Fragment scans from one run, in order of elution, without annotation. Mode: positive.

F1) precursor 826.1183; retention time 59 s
188.069   0.205
189.073   0.039
203.050   0.056
205.097   0.170
622.031   1.000
623.029   0.133
624.032   0.035

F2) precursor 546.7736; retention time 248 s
141.101   0.271
143.118   0.111
169.096   1.000
170.099   0.102
171.112   0.135
183.146   0.225
188.069   0.101
211.143   0.507
240.170   0.142
265.154   0.330
268.165   0.635
269.167   0.124
282.181   0.679
283.185   0.131
353.253   0.225
381.249   0.343
433.244   0.587
434.248   0.200

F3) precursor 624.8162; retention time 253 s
393.970   0.023
455.988   0.021
475.993   0.024
477.988   0.042
540.006   0.103
558.016   0.034
622.029   1.000
623.032   0.171

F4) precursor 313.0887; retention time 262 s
92.050   0.060
108.044   0.340
127.050   0.030
141.050   0.029
154.060   0.093
155.066   0.077
156.011   0.396
156.076   1.000
157.013   0.024
157.048   0.053
157.079   0.076
158.011   0.025
173.057   0.082
218.023   0.075
230.080   0.038
245.103   0.129
246.101   0.025
311.081   0.185

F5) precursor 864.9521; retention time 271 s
183.147   0.057
200.102   0.099
201.122   0.060
213.087   0.136
230.112   1.000
231.117   0.092
240.168   0.085
299.130   0.058
337.225   0.185
338.228   0.097
365.217   0.175
516.237   0.074
594.324   0.298
595.320   0.095
710.389   0.072
728.391   0.115
772.405   0.108
838.444   0.125

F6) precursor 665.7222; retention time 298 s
86.097   0.083
136.073   0.083
169.134   0.076
231.168   0.072
249.161   0.122
258.104   0.084
277.155   0.069
292.131   0.096
405.218   0.111
406.216   0.076
534.262   0.055
540.003   0.054
622.029   1.000
623.032   0.160

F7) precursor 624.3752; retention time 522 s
393.971   0.020
475.993   0.022
477.989   0.038
540.006   0.109
558.016   0.035
622.029   1.000

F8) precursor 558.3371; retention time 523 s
309.275   0.147
310.281   0.053
558.338   1.000

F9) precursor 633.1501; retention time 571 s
223.063   0.096
225.046   0.062
267.000   0.026
285.010   0.032
286.012   0.034
287.008   0.048
299.058   0.064
300.057   0.047
301.058   0.065
355.068   0.077
356.069   0.080
357.066   0.173
358.066   0.069
359.023   0.029
361.027   0.056
373.101   0.038
631.486   0.030
633.148   1.000

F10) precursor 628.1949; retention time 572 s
167.053   0.088
223.063   0.479
224.065   0.117
225.043   0.281
267.000   0.079
281.051   0.105
285.007   0.378
287.005   0.077
297.078   0.079
299.060   0.513
300.062   0.148
355.070   1.000
356.070   0.387
357.068   0.187
359.028   0.211
360.031   0.077
371.100   0.305
429.085   0.080

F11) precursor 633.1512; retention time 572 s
223.062   0.075
224.065   0.062
225.058   0.078
285.007   0.061
286.010   0.027
287.008   0.049
299.060   0.082
301.059   0.058
302.062   0.041
355.069   0.040
356.068   0.046
357.068   0.146
358.070   0.064
360.031   0.026
361.024   0.049
372.099   0.026
373.100   0.034
633.149   1.000

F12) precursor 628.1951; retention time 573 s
223.062   0.614
224.062   0.116
225.041   0.204
267.003   0.103
281.051   0.118
285.006   0.430
286.009   0.131
287.010   0.089
297.081   0.169
299.062   0.589
300.062   0.167
355.069   1.000
356.072   0.365
357.066   0.293
359.026   0.339
371.102   0.263
429.088   0.125
625.037   0.109

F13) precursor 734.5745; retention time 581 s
95.085   0.043
184.073   1.000
185.078   0.072
262.253   0.054
298.276   0.044
335.249   0.040
552.495   0.049
553.503   0.041
570.508   0.054
595.472   0.397
596.472   0.198
599.421   0.072
734.568   0.130

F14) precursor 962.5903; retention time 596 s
681.343   0.054
683.358   0.059
737.532   0.038
962.588   1.000

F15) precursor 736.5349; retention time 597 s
86.097   0.028
184.072   0.754
185.078   0.023
734.572   0.074
736.535   1.000

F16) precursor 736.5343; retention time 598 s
184.072   0.371
185.075   0.026
482.306   0.011
734.570   0.035
736.535   1.000

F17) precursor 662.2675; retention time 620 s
127.111   0.055
327.251   0.243
328.257   0.064
349.237   0.125
350.237   0.022
493.351   1.000
494.353   0.214
495.356   0.043

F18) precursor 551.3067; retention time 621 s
80.947   0.717
296.258   0.764
493.348   1.000

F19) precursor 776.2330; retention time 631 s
184.073   0.343
223.063   0.243
225.047   0.130
281.050   0.137
285.009   0.167
297.080   0.082
299.062   0.409
300.061   0.124
301.052   0.079
355.070   1.000
356.071   0.342
357.060   0.103
359.027   0.473
360.028   0.172
371.102   0.310
373.088   0.091
429.088   0.172
430.094   0.092

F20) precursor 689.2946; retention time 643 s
127.111   0.028
327.252   0.080
349.235   0.054
355.283   0.163
356.287   0.034
377.267   0.088
378.270   0.022
521.381   1.000
522.385   0.344
523.388   0.060

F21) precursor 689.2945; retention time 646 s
127.112   0.030
327.252   0.063
328.254   0.023
349.235   0.046
355.284   0.149
356.287   0.033
377.267   0.097
521.382   1.000
522.385   0.316
523.385   0.060

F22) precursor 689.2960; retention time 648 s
127.111   0.064
190.902   0.180
349.235   0.068
355.280   0.163
377.267   0.133
521.384   1.000
522.381   0.318
523.391   0.052
686.430   0.066
687.422   0.057

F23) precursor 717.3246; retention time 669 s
155.143   0.028
195.087   0.029
355.284   0.148
356.281   0.027
377.264   0.116
378.268   0.023
383.318   0.078
405.301   0.044
406.305   0.022
549.413   1.000
550.416   0.416
551.420   0.072

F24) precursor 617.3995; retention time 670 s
155.141   0.086
289.939   0.059
331.953   0.073
355.283   0.261
377.265   0.166
378.270   0.069
383.317   0.113
384.316   0.055
393.971   0.175
413.973   0.105
415.973   0.110
455.989   0.141
475.994   0.166
477.989   0.273
540.005   0.636
549.410   1.000
550.415   0.274
558.016   0.296

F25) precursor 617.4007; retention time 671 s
90.976   0.041
331.957   0.056
355.284   0.179
356.290   0.042
377.265   0.127
383.319   0.085
393.962   0.069
405.289   0.040
413.976   0.080
415.975   0.060
455.986   0.123
475.992   0.180
477.985   0.211
540.007   0.467
549.412   1.000
550.417   0.360
551.430   0.056
558.018   0.155

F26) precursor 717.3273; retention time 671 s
155.142   0.025
195.088   0.038
355.284   0.163
356.285   0.030
377.267   0.090
378.266   0.029
383.315   0.075
405.298   0.046
549.302   0.021
549.413   1.000
550.415   0.429
551.418   0.087

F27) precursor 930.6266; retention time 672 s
549.412   0.089
649.404   0.039
762.497   0.051
928.654   0.055
930.620   1.000

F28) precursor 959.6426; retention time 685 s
905.752   0.042
959.640   1.000

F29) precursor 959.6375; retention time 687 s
603.536   0.050
605.548   0.044
959.643   1.000

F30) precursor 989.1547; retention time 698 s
533.322   0.044
853.717   0.041
986.683   0.046
989.165   1.000

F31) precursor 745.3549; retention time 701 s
155.143   0.022
383.316   0.113
384.319   0.040
405.298   0.112
406.298   0.033
577.444   1.000
578.447   0.334
579.456   0.048

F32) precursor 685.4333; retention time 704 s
685.353   0.055
685.436   1.000

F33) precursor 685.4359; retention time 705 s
685.293   0.007
685.437   1.000

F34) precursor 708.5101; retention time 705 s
439.202   0.098
440.208   0.029
495.264   0.644
496.272   0.155
497.272   0.042
551.329   0.932
552.331   0.263
553.339   0.057
607.263   0.021
607.392   1.000
608.395   0.399
609.395   0.124
663.457   0.755
664.456   0.386
665.465   0.087
705.463   0.030

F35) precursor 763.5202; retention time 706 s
101.070   1.000
102.078   0.076
120.965   0.084
123.118   0.048
164.008   0.130
599.504   0.066
621.494   0.198
622.489   0.085
719.459   0.090
763.515   0.094

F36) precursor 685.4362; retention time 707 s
685.436   1.000

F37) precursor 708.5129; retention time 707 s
439.202   0.132
440.212   0.037
495.266   0.679
496.270   0.217
497.270   0.037
551.329   0.912
552.332   0.316
553.334   0.063
607.392   1.000
608.396   0.431
609.399   0.099
663.455   0.842
664.459   0.424
665.464   0.076
708.513   0.031

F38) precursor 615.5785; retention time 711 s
109.836   0.045
615.581   1.000

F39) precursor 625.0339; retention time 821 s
393.970   0.022
455.987   0.021
475.993   0.029
477.989   0.051
540.006   0.120
558.016   0.043
622.029   1.000
623.032   0.171

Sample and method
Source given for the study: food metagenome
Instrument: maXis
Setting: liquid
Material: Infant_formula_NFS
Method: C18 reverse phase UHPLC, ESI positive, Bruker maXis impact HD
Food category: food_source_complex
Extract: ethanol-water (9:1)
Dataset: GFOP - Food - Beverage - Data set 1
Repository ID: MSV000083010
